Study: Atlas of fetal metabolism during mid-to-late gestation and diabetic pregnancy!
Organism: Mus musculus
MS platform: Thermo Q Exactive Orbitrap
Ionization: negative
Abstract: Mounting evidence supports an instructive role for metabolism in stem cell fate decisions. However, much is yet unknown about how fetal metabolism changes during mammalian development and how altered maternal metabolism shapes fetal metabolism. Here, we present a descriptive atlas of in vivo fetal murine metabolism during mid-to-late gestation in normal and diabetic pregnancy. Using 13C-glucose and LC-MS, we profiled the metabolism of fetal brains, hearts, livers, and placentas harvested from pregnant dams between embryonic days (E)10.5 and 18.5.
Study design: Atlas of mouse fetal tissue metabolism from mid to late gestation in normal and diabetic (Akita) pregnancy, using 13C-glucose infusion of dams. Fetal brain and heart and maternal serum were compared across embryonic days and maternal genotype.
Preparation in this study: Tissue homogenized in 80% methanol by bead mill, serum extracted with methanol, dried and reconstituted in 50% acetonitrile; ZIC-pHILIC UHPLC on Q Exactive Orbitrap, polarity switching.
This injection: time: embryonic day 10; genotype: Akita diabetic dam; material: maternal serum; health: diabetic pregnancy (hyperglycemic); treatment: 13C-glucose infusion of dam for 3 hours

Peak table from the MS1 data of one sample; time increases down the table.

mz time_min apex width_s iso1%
94.954 14.01 1.5e4 231 -
182.946 14.07 2.7e4 21 -
380.818 14.07 2.3e4 28 -
133.983 14.07 1.7e4 189 -
438.802 14.07 1.3e4 32 -
218.897 14.07 1.2e4 28 -
340.826 14.07 1.2e4 18 -
320.861 14.07 1.1e4 21 -
198.904 14.07 1.0e4 21 -
484.877 14.07 9.0e3 95 -
398.822 14.13 3.6e4 39 -
209.892 14.24 1.7e4 49 -
95.003 14.24 1.4e4 137 -
416.832 14.24 1.0e4 98 -
182.991 14.30 7.4e4 32 -
232.923 14.30 4.1e4 165 -
174.953 14.30 3.2e4 162 -
242.913 14.30 1.4e4 194 -
354.903 14.36 1.1e4 95 -
135.943 14.42 1.9e4 334 -
182.937 14.48 8.9e4 70 -
94.969 14.48 1.8e4 77 -
154.946 14.54 5.5e4 165 -
184.895 14.54 1.5e4 25 -
172.916 14.54 1.0e4 186 -
172.956 14.59 4.7e5 169 -
392.862 14.59 2.8e4 116 -
185.026 14.59 2.5e4 148 -
182.998 14.59 2.2e4 39 -
325.183 14.59 1.9e4 294 -
192.918 14.59 1.2e4 196 -
190.973 14.59 9.0e3 158 -
250.036 14.65 5.2e4 204 -
407.900 14.65 2.0e4 109 -
208.933 14.65 1.2e4 158 -
94.982 14.65 1.0e4 45 -
216.914 14.65 8.8e3 206 -
268.070 14.71 3.9e4 179 -
232.936 14.71 1.0e4 147 -
290.016 14.77 1.8e4 176 -
388.890 14.77 1.3e4 105 -
94.976 14.77 1.1e4 162 -
116.905 14.77 1.0e4 377 -
160.023 14.77 9.3e3 102 -
406.901 14.83 1.0e5 116 -
170.995 14.83 5.9e4 207 -
173.956 14.83 5.0e4 158 12
174.973 14.83 1.5e4 183 -
290.927 14.83 1.1e4 137 -
430.871 14.83 1.1e4 130 -
234.925 14.83 1.0e4 166 -
236.920 14.83 9.8e3 183 -
240.945 14.83 9.6e3 162 -
79.955 14.89 1.0e4 301 -
132.983 14.95 7.1e4 179 -
134.959 14.95 5.1e4 200 -
182.996 14.95 2.8e4 102 -
188.953 14.95 1.6e4 183 -
156.947 14.95 1.0e4 169 -
174.940 14.95 1.0e4 162 -
74.992 15.00 1.3e5 346 -
182.898 15.00 5.4e4 60 -
172.975 15.00 4.2e4 187 -
329.923 15.00 3.3e4 105 -
184.934 15.00 2.5e4 63 -
251.946 15.00 2.3e4 134 -
250.947 15.06 2.1e5 148 -
148.960 15.06 2.6e4 186 -
222.909 15.06 1.2e4 141 -
139.005 15.06 1.1e4 230 -
343.993 15.12 4.3e4 25 -
156.938 15.12 2.3e4 189 -
173.976 15.12 1.3e4 180 -
169.086 15.12 1.1e4 95 -
394.858 15.12 1.1e4 109 -
173.969 15.12 1.0e4 141 -
432.897 15.12 8.9e3 158 -
172.969 15.17 1.8e5 147 -
141.965 15.17 2.9e4 197 -
212.949 15.17 2.5e4 123 -
272.915 15.17 2.3e4 137 -
312.909 15.17 2.0e4 91 35
350.893 15.17 1.8e4 130 -
235.952 15.17 1.8e4 137 -
270.892 15.17 1.4e4 112 -
372.913 15.17 1.1e4 105 -
408.899 15.17 1.0e4 109 -
328.924 15.24 1.8e5 133 -
314.885 15.24 7.7e4 127 -
184.988 15.24 2.7e4 66 -
185.028 15.24 1.9e4 56 -
114.985 15.24 9.1e3 165 -
372.875 15.30 3.1e4 116 -
214.932 15.30 1.4e4 169 -
276.925 15.30 1.3e4 59 -
94.982 15.30 1.1e4 21 -
140.964 15.35 2.2e5 207 -
156.942 15.35 8.9e4 204 -
154.958 15.35 4.2e4 158 -
158.974 15.35 3.6e4 221 -
152.982 15.35 3.0e4 148 -
182.979 15.35 2.1e4 35 -
254.930 15.35 1.1e4 88 -
154.971 15.41 1.6e4 98 -
198.948 15.41 1.3e4 123 -
264.927 15.41 9.3e3 119 -
94.991 15.47 4.2e5 116 -
330.920 15.47 1.7e4 112 -
315.884 15.47 1.5e4 130 -
436.825 15.47 1.2e4 105 -
138.981 15.47 9.7e3 130 -
216.933 15.47 9.4e3 84 -
142.962 15.53 3.0e4 204 -
252.943 15.53 2.3e4 130 -
414.843 15.53 2.2e4 123 -
316.881 15.53 1.3e4 105 -
114.950 15.59 2.3e4 326 -
234.931 15.59 1.7e4 194 -
232.948 15.59 9.9e3 105 -
183.030 15.64 5.7e4 56 -
336.867 15.64 2.7e4 126 -
94.991 15.71 4.5e5 18 -
194.951 15.71 9.5e4 105 -
238.947 15.71 3.7e4 176 28
224.946 15.71 2.3e4 137 -
182.942 15.71 1.5e4 70 -
156.953 15.71 1.0e4 123 -
254.918 15.76 1.3e5 130 -
222.914 15.76 6.4e4 102 -
189.957 15.76 2.9e4 74 -
192.974 15.76 1.8e4 109 -
282.905 15.76 1.3e4 56 -
370.891 15.76 1.0e4 102 -
354.877 15.82 5.3e4 98 -
294.910 15.82 3.6e4 63 -
272.018 15.82 2.2e4 130 -
304.919 15.82 1.9e4 70 -
255.917 15.82 1.5e4 88 -
198.923 15.82 1.0e4 183 -
215.046 15.82 9.0e3 193 -
396.844 15.82 8.8e3 28 -
258.890 15.82 8.7e3 70 -
180.957 15.88 2.1e5 130 12
376.860 15.88 3.7e4 53 -
290.028 15.88 3.1e4 130 -
262.902 15.88 2.7e4 98 -
74.023 15.88 2.5e4 241 -
258.947 15.88 1.6e4 49 -
346.875 15.88 1.1e4 35 -
94.991 15.94 4.6e5 35 -
182.981 15.94 1.9e4 105 -
256.915 15.94 1.2e4 148 -
156.950 15.94 1.1e4 148 -
187.096 15.94 1.1e4 312 -
144.109 15.94 9.1e3 305 -
194.963 15.94 9.1e3 49 -
276.900 16.00 2.4e4 63 -
316.892 16.00 1.8e4 32 -
200.941 16.00 1.7e4 294 -
306.896 16.00 1.4e4 46 -
442.830 16.00 1.3e4 32 -
520.807 16.00 1.3e4 46 -
227.915 16.00 1.3e4 32 -
332.872 16.00 1.2e4 21 -
298.939 16.00 1.2e4 35 -
542.789 16.00 9.7e3 18 -
316.043 16.00 9.2e3 126 -
246.929 16.06 1.9e5 53 12
224.914 16.06 6.3e4 46 -
312.010 16.06 4.6e4 56 -
288.895 16.06 2.3e4 46 -
72.968 16.06 2.0e4 162 -
260.922 16.06 2.0e4 42 -
342.871 16.06 1.9e4 39 -
247.911 16.06 1.6e4 32 -
229.950 16.06 1.6e4 39 -
95.003 16.06 1.4e4 32 -
382.863 16.06 1.3e4 28 -
312.900 16.12 1.1e5 35 26
352.892 16.12 6.4e4 28 -
234.944 16.12 3.8e4 46 -
300.915 16.12 3.7e4 21 -
394.847 16.12 3.5e4 25 -
328.877 16.12 3.3e4 45 -
377.981 16.12 3.1e4 28 -
426.855 16.12 2.6e4 25 -
460.841 16.12 2.0e4 32 -
292.905 16.12 1.9e4 25 -
262.907 16.12 1.7e4 35 -
288.885 16.12 1.5e4 39 -
482.824 16.12 1.4e4 39 -
250.919 16.17 1.1e5 17 -
418.864 16.17 7.4e4 17 -
378.872 16.17 4.5e4 24 -
344.875 16.17 4.3e4 17 -
370.871 16.17 3.9e4 14 -
524.828 16.17 2.8e4 17 -
160.948 16.17 2.6e4 119 -
434.839 16.17 2.3e4 21 -
330.879 16.17 2.2e4 18 -
